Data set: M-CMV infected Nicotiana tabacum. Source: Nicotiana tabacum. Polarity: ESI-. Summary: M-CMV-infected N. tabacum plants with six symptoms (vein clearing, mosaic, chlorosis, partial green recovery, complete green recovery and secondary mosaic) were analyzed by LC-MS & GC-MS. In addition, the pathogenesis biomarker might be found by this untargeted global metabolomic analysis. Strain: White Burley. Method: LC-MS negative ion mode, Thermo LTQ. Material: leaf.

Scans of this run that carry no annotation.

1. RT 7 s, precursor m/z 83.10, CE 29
82.69 999

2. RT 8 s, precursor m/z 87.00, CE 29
85.84 96
86.67 999

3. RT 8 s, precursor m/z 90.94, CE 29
90.63 999

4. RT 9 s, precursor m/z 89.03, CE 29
87.97 170
88.75 999

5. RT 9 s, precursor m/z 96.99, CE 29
52.66 35
96.73 999

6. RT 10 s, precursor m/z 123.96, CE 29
61.76 999
77.88 58
79.22 310
79.83 677
104.76 173
123.79 367

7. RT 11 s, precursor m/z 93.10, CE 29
72.89 2
92.78 999

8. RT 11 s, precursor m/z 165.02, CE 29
73.71 229
101.85 999
120.86 764
132.97 370
133.96 167
136.39 580
137.04 619
146.93 182
148.89 789
165.02 260

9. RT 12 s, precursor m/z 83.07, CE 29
81.77 22
82.76 999

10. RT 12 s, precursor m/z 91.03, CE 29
58.91 1
90.75 999

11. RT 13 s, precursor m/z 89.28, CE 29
70.90 999

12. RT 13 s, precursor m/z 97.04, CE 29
52.67 40
96.80 999

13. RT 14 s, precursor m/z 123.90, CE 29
61.77 999
78.70 44
79.72 695
104.89 123
123.86 496

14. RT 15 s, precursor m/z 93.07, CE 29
73.96 1
92.77 999

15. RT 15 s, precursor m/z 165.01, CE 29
74.89 429
101.84 751
102.69 250
120.78 618
132.96 295
135.77 265
136.89 999
146.66 271
148.94 777
165.06 239

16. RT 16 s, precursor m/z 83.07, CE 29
82.65 999

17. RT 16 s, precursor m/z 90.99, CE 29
70.89 1
90.69 999

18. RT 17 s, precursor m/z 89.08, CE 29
58.89 4
88.68 999

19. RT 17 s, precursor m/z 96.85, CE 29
52.73 34
96.79 999

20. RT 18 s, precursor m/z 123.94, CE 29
59.79 50
61.66 999
78.89 60
79.62 789
104.96 79
105.84 52
123.93 539

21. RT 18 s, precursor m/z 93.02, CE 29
60.89 7
72.88 1
92.82 999

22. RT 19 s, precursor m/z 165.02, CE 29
74.66 209
92.83 196
101.86 999
102.92 225
120.73 589
132.98 264
135.87 518
136.74 831
148.91 718
164.96 409

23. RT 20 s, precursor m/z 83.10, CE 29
82.87 999

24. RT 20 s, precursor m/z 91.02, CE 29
89.92 107
90.90 999

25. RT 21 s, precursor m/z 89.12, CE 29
70.92 2
88.74 999

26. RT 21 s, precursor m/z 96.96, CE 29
52.69 28
96.69 999

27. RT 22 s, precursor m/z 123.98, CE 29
61.69 999
78.88 96
79.65 677
104.73 170
105.75 73
123.81 497

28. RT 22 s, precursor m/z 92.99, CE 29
73.08 3
92.71 999

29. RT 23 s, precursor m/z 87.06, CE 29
85.88 106
86.78 999

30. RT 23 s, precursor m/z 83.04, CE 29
82.73 999
